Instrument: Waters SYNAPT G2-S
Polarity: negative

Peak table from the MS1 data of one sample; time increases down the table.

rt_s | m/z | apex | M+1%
274 | 324.050 | 6.9e2 | -
274 | 528.010 | 5.5e2 | -
275 | 537.221 | 1.6e3 | -
275 | 460.024 | 1.0e3 | -
275 | 272.027 | 6.3e2 | -
275 | 360.913 | 5.7e2 | -
275 | 187.007 | 5.3e2 | -
275 | 343.073 | 5.2e2 | -
275 | 386.020 | 4.9e2 | -
275 | 595.997 | 4.9e2 | -
277 | 310.931 | 1.7e3 | -
277 | 131.062 | 1.4e3 | -
277 | 273.128 | 1.2e3 | -
278 | 319.139 | 9.4e2 | -
278 | 232.925 | 5.0e2 | -
279 | 384.935 | 2.2e3 | 13
281 | 354.107 | 4.2e3 | 25
281 | 332.125 | 3.6e3 | 33
281 | 422.095 | 1.6e3 | 16
281 | 490.080 | 8.7e2 | -
281 | 170.083 | 6.7e2 | -
281 | 314.114 | 6.6e2 | -
281 | 199.059 | 5.7e2 | -
281 | 238.071 | 5.5e2 | -
282 | 168.989 | 1.8e3 | -
282 | 128.035 | 1.1e3 | -
282 | 131.071 | 6.6e2 | -
283 | 150.915 | 6.0e2 | -
284 | 260.054 | 2.3e3 | -
284 | 255.088 | 1.7e3 | -
284 | 256.063 | 1.2e3 | -
285 | 192.067 | 2.5e3 | 11
285 | 375.130 | 2.0e3 | 29
285 | 74.025 | 6.9e2 | -
285 | 429.084 | 6.8e2 | -
285 | 671.336 | 6.1e2 | -
286 | 209.130 | 5.4e2 | -
288 | 581.248 | 1.1e3 | -
289 | 295.129 | 1.8e3 | -
289 | 241.119 | 1.0e3 | -
289 | 401.181 | 7.0e2 | 26
289 | 582.880 | 6.3e2 | -
290 | 489.133 | 9.6e2 | -
290 | 312.016 | 8.7e2 | -
290 | 461.066 | 6.7e2 | -
290 | 314.014 | 5.7e2 | -
291 | 353.158 | 4.7e3 | 19
291 | 439.085 | 1.5e3 | -
291 | 421.145 | 7.9e2 | -
291 | 483.096 | 7.3e2 | -
292 | 536.207 | 1.8e3 | 33
292 | 146.961 | 1.2e3 | -
293 | 520.910 | 1.2e3 | -
293 | 157.012 | 5.4e2 | -
294 | 248.960 | 5.1e3 | -
294 | 450.882 | 9.0e2 | -
294 | 154.948 | 8.1e2 | -
295 | 242.943 | 2.9e3 | -
296 | 348.087 | 3.5e3 | 17
296 | 370.069 | 1.6e3 | -
296 | 392.051 | 9.9e2 | -
296 | 221.039 | 7.0e2 | -
296 | 460.039 | 5.2e2 | -
297 | 177.050 | 2.7e3 | 20
297 | 207.012 | 1.9e3 | 12
297 | 436.173 | 1.7e3 | 36
297 | 458.154 | 1.5e3 | 33
297 | 162.026 | 1.1e3 | -
297 | 526.141 | 8.6e2 | -
297 | 418.162 | 8.4e2 | -
297 | 518.870 | 8.1e2 | -
299 | 404.193 | 3.6e3 | -
299 | 472.179 | 1.3e3 | -
299 | 456.899 | 5.9e2 | -
300 | 625.274 | 1.2e3 | -
301 | 272.003 | 1.4e3 | -
301 | 349.167 | 5.4e2 | -
301 | 212.034 | 4.9e2 | -
302 | 180.973 | 2.6e3 | -
302 | 293.064 | 1.4e3 | -
302 | 190.051 | 1.2e3 | -
302 | 146.061 | 9.3e2 | -
302 | 204.016 | 8.5e2 | -
302 | 514.893 | 8.0e2 | -
302 | 348.008 | 6.0e2 | -
303 | 280.021 | 8.2e2 | -
304 | 261.125 | 1.1e3 | -
304 | 276.088 | 6.5e2 | -
304 | 329.112 | 5.4e2 | -
305 | 427.218 | 7.2e2 | -
305 | 384.177 | 6.7e2 | -
306 | 316.948 | 3.8e3 | 11
306 | 304.914 | 8.6e2 | -
306 | 214.109 | 6.7e2 | -
307 | 172.098 | 8.5e2 | -
308 | 588.897 | 9.6e2 | -
308 | 130.088 | 8.0e2 | -
308 | 301.119 | 5.2e2 | -
310 | 404.193 | 3.5e3 | 19
310 | 182.083 | 1.2e3 | -
310 | 472.180 | 1.2e3 | -
310 | 586.857 | 8.3e2 | -
310 | 250.070 | 7.8e2 | -
310 | 333.136 | 7.7e2 | -
310 | 166.910 | 5.6e2 | -
311 | 743.404 | 9.9e2 | 67
311 | 355.174 | 9.1e2 | -
311 | 298.942 | 6.4e2 | -
312 | 287.186 | 2.7e3 | 15
312 | 669.299 | 1.2e3 | 40
313 | 257.139 | 5.3e2 | -
314 | 426.022 | 6.4e2 | -
315 | 290.047 | 3.3e3 | 14
315 | 265.106 | 3.1e3 | 14
315 | 347.113 | 1.8e3 | -
315 | 307.113 | 1.2e3 | -
315 | 401.081 | 5.4e2 | -
315 | 369.096 | 5.3e2 | -
315 | 391.077 | 5.1e2 | -
316 | 243.124 | 5.1e3 | -
316 | 333.094 | 1.4e3 | -
316 | 222.059 | 8.2e2 | -
316 | 469.069 | 5.0e2 | -
317 | 253.057 | 7.2e2 | -
317 | 364.179 | 5.0e2 | -
319 | 172.098 | 2.6e3 | -
319 | 229.144 | 1.9e3 | -
319 | 530.278 | 1.1e3 | -
319 | 240.085 | 1.1e3 | -
319 | 284.079 | 1.0e3 | -
319 | 297.132 | 9.2e2 | -
319 | 74.025 | 6.1e2 | -
319 | 341.064 | 5.2e2 | -
320 | 252.086 | 1.8e3 | 17
320 | 254.050 | 8.0e2 | -
320 | 471.244 | 7.5e2 | 23
320 | 314.056 | 6.1e2 | -
322 | 713.324 | 1.0e3 | -
323 | 410.131 | 2.4e3 | -
323 | 336.109 | 6.3e2 | -
324 | 218.082 | 1.5e3 | -
324 | 338.082 | 1.5e3 | 25
324 | 427.205 | 1.3e3 | 36
324 | 474.058 | 1.1e3 | -
324 | 286.062 | 9.5e2 | -
324 | 285.171 | 8.5e2 | -
324 | 332.067 | 8.1e2 | -
324 | 130.088 | 7.5e2 | -
324 | 459.130 | 6.8e2 | -
324 | 119.050 | 6.6e2 | -
324 | 428.053 | 6.2e2 | -
324 | 360.065 | 5.7e2 | -
324 | 610.034 | 4.9e2 | -
325 | 158.119 | 1.6e3 | -
325 | 406.070 | 1.2e3 | -
325 | 542.044 | 1.0e3 | -
325 | 241.108 | 7.6e2 | -
325 | 260.068 | 6.8e2 | -
325 | 354.049 | 5.6e2 | -
325 | 314.120 | 5.3e2 | -
326 | 199.007 | 2.0e3 | 15
326 | 263.091 | 8.4e2 | -
327 | 359.124 | 2.0e3 | -
327 | 403.089 | 1.1e3 | -
327 | 381.107 | 8.8e2 | -
327 | 315.137 | 6.0e2 | -
327 | 102.957 | 5.5e2 | -
328 | 243.124 | 1.1e3 | -
329 | 615.346 | 2.1e3 | 42
329 | 233.043 | 2.0e3 | -
329 | 346.072 | 1.5e3 | -
329 | 165.056 | 1.5e3 | -
329 | 439.048 | 1.1e3 | -
329 | 323.012 | 9.4e2 | -
329 | 255.024 | 8.8e2 | -
329 | 187.037 | 6.8e2 | -
329 | 295.013 | 6.5e2 | -
329 | 360.143 | 6.3e2 | -
329 | 206.082 | 6.1e2 | -
329 | 637.327 | 5.4e2 | -
329 | 390.999 | 5.4e2 | -
330 | 195.064 | 1.1e3 | -
330 | 244.065 | 9.1e2 | -
330 | 173.082 | 7.5e2 | -
331 | 253.050 | 4.2e3 | -
331 | 74.025 | 3.8e3 | -
331 | 757.352 | 1.1e3 | -
331 | 438.030 | 6.6e2 | -
331 | 530.278 | 6.3e2 | -
331 | 230.056 | 5.9e2 | -
332 | 367.185 | 4.1e3 | 26
332 | 302.056 | 2.6e3 | 18
332 | 376.059 | 1.7e3 | -
332 | 444.047 | 1.3e3 | -
332 | 370.043 | 1.2e3 | -
332 | 308.073 | 1.1e3 | -
332 | 256.050 | 8.7e2 | -
332 | 335.021 | 7.8e2 | -
332 | 580.022 | 7.3e2 | -
332 | 512.034 | 6.8e2 | -
332 | 648.008 | 5.6e2 | -
332 | 284.111 | 5.6e2 | -
332 | 128.108 | 5.2e2 | -
332 | 435.173 | 4.9e2 | -
334 | 445.078 | 1.2e3 | -
334 | 515.270 | 8.7e2 | -
334 | 487.158 | 6.7e2 | -
334 | 467.058 | 5.9e2 | -
335 | 296.094 | 1.5e3 | -
335 | 196.135 | 1.1e3 | -
335 | 274.112 | 9.2e2 | -
335 | 242.139 | 6.0e2 | -
335 | 364.081 | 5.7e2 | -
335 | 240.124 | 5.3e2 | -
335 | 535.046 | 5.0e2 | -
336 | 382.895 | 6.0e2 | -
337 | 212.092 | 1.3e3 | -
337 | 958.942 | 6.3e2 | 31
337 | 280.080 | 5.9e2 | -
338 | 363.018 | 8.7e2 | -
338 | 646.308 | 5.6e2 | -
338 | 363.181 | 5.5e2 | -
338 | 254.926 | 5.1e2 | -
338 | 205.044 | 5.0e2 | -
339 | 228.125 | 6.1e2 | -
339 | 515.081 | 4.9e2 | -
340 | 469.075 | 3.2e3 | -
340 | 537.062 | 1.9e3 | -
340 | 271.061 | 1.2e3 | -
340 | 440.055 | 6.9e2 | -
340 | 801.375 | 6.9e2 | -
340 | 175.025 | 5.5e2 | -
341 | 530.278 | 1.4e3 | 19
341 | 88.040 | 1.3e3 | -
341 | 372.066 | 1.0e3 | -
341 | 508.043 | 5.9e2 | -
341 | 576.028 | 5.8e2 | -
342 | 528.263 | 2.4e3 | 27
342 | 495.174 | 6.5e2 | -
342 | 596.250 | 6.0e2 | -
342 | 294.051 | 5.0e2 | -
343 | 452.922 | 1.7e3 | -
343 | 217.108 | 1.1e3 | -
343 | 349.150 | 1.1e3 | -
343 | 239.091 | 8.0e2 | -
343 | 371.131 | 7.3e2 | -
343 | 269.046 | 6.0e2 | -
343 | 349.002 | 5.5e2 | -
343 | 348.149 | 4.9e2 | -
344 | 295.082 | 1.7e3 | 18
344 | 363.068 | 1.2e3 | -
344 | 194.906 | 9.0e2 | -
344 | 383.045 | 6.4e2 | -
346 | 559.295 | 1.3e3 | 16
346 | 845.403 | 6.4e2 | -
347 | 204.067 | 2.3e3 | -
347 | 272.055 | 9.7e2 | -
347 | 446.905 | 8.8e2 | -
348 | 512.269 | 3.7e3 | 31
348 | 130.966 | 2.4e3 | -
348 | 147.056 | 7.7e2 | -
348 | 255.233 | 6.6e2 | -
348 | 580.256 | 5.7e2 | -
348 | 586.857 | 5.6e2 | -
348 | 383.129 | 5.6e2 | -
348 | 157.087 | 5.0e2 | -
349 | 279.233 | 5.9e2 | -
350 | 206.082 | 2.6e3 | 9
350 | 274.069 | 1.4e3 | -
350 | 245.093 | 5.7e2 | -
350 | 74.025 | 5.3e2 | -
351 | 386.174 | 5.2e2 | -
351 | 890.433 | 5.0e2 | -
352 | 359.022 | 1.2e3 | -
352 | 162.026 | 1.1e3 | -
352 | 280.064 | 7.6e2 | -
353 | 179.029 | 3.2e3 | 14
353 | 635.350 | 1.2e3 | -
353 | 281.114 | 1.2e3 | -
353 | 603.324 | 9.8e2 | -
353 | 303.096 | 7.2e2 | -
353 | 347.150 | 6.6e2 | -
353 | 146.049 | 5.0e2 | -
354 | 477.177 | 9.8e2 | -
354 | 177.049 | 7.7e2 | -
354 | 131.062 | 6.7e2 | -
355 | 385.187 | 2.6e3 | -
355 | 388.995 | 2.2e3 | -
355 | 367.012 | 1.3e3 | 20
355 | 453.173 | 1.2e3 | -
355 | 379.212 | 1.2e3 | -
355 | 635.270 | 1.0e3 | 42
355 | 343.091 | 1.0e3 | -
355 | 165.029 | 7.4e2 | -
355 | 591.282 | 5.9e2 | -
355 | 477.174 | 5.6e2 | -
355 | 137.024 | 5.3e2 | -
355 | 546.189 | 4.9e2 | -
356 | 275.103 | 3.5e3 | 12
356 | 598.265 | 2.0e3 | 42
356 | 178.021 | 1.0e3 | -
356 | 666.253 | 9.4e2 | -
356 | 420.123 | 7.2e2 | -
358 | 455.189 | 3.7e3 | 26
358 | 351.018 | 2.8e3 | 22
358 | 164.037 | 1.2e3 | -
358 | 523.176 | 1.0e3 | -
358 | 390.995 | 1.0e3 | 20
358 | 385.144 | 7.4e2 | -
358 | 659.147 | 6.2e2 | -
358 | 373.000 | 5.9e2 | -
359 | 270.078 | 3.7e3 | -
359 | 447.092 | 2.9e3 | 20
359 | 469.075 | 1.9e3 | 26
359 | 361.223 | 7.7e2 | -
359 | 591.164 | 7.4e2 | -
359 | 977.485 | 6.0e2 | -
359 | 778.389 | 5.2e2 | -
359 | 271.061 | 5.2e2 | -
359 | 389.998 | 4.9e2 | -
360 | 679.375 | 2.3e3 | -
360 | 636.242 | 1.4e3 | 43
361 | 582.272 | 3.6e3 | 32
361 | 647.348 | 8.8e2 | -
361 | 650.256 | 7.7e2 | -
362 | 604.267 | 2.3e3 | -
362 | 359.020 | 1.4e3 | 16
362 | 484.289 | 9.0e2 | -
362 | 381.192 | 8.4e2 | -
362 | 672.255 | 8.0e2 | -
363 | 343.025 | 5.1e3 | 13
363 | 257.082 | 2.5e3 | -
363 | 506.271 | 2.3e3 | -
363 | 536.279 | 2.2e3 | 30
363 | 241.087 | 1.1e3 | -
363 | 389.031 | 8.6e2 | -
364 | 507.088 | 1.3e3 | 29
364 | 485.106 | 1.3e3 | -
364 | 575.075 | 1.1e3 | -
364 | 643.062 | 7.6e2 | -
364 | 389.218 | 6.8e2 | -
365 | 723.400 | 4.0e3 | 26
365 | 269.045 | 3.5e3 | 12
365 | 906.375 | 3.2e3 | 42
365 | 423.074 | 2.3e3 | 20
365 | 860.371 | 2.3e3 | 39
365 | 340.041 | 1.9e3 | -
365 | 334.025 | 1.5e3 | -
365 | 408.029 | 1.4e3 | -
365 | 397.096 | 1.3e3 | 30
365 | 402.011 | 1.1e3 | -
365 | 696.367 | 9.7e2 | -
365 | 476.016 | 9.3e2 | -
365 | 974.362 | 8.0e2 | -
365 | 288.019 | 7.8e2 | -
365 | 698.319 | 7.4e2 | 27
365 | 103.055 | 7.3e2 | -
365 | 262.025 | 7.1e2 | -
365 | 370.984 | 6.9e2 | -
365 | 130.066 | 6.8e2 | -
365 | 132.082 | 6.0e2 | -
366 | 367.049 | 2.0e3 | -
366 | 744.323 | 1.6e3 | 45
366 | 623.339 | 5.2e2 | -
367 | 808.377 | 1.7e3 | 37
367 | 373.036 | 5.8e2 | -
368 | 495.221 | 5.3e2 | -
370 | 836.372 | 2.2e3 | 33
370 | 674.317 | 8.0e2 | -
370 | 591.280 | 6.5e2 | -
371 | 734.241 | 1.8e3 | -
371 | 666.254 | 1.7e3 | -
371 | 393.064 | 1.2e3 | -
371 | 802.226 | 1.2e3 | -
371 | 283.264 | 1.0e3 | 27
371 | 552.259 | 7.3e2 | -
372 | 191.074 | 1.1e3 | -
372 | 367.212 | 1.0e3 | -
373 | 287.150 | 1.4e3 | -
373 | 363.180 | 1.4e3 | -
373 | 287.056 | 1.1e3 | -
373 | 281.248 | 5.4e2 | -
373 | 279.127 | 5.2e2 | -
373 | 388.179 | 5.1e2 | -
374 | 381.106 | 4.9e3 | 23
374 | 403.088 | 3.6e3 | 16
374 | 385.186 | 3.0e3 | 21
374 | 315.135 | 2.3e3 | -
374 | 343.139 | 1.9e3 | -
374 | 545.277 | 1.6e3 | 44
374 | 163.061 | 1.6e3 | -
374 | 482.200 | 1.5e3 | 31
374 | 453.174 | 1.3e3 | -
374 | 309.132 | 1.1e3 | -
375 | 811.452 | 4.7e3 | 36
375 | 414.213 | 9.3e2 | 43
375 | 255.113 | 7.6e2 | -
375 | 367.176 | 6.2e2 | -
376 | 714.313 | 3.1e3 | -
376 | 668.306 | 1.2e3 | -
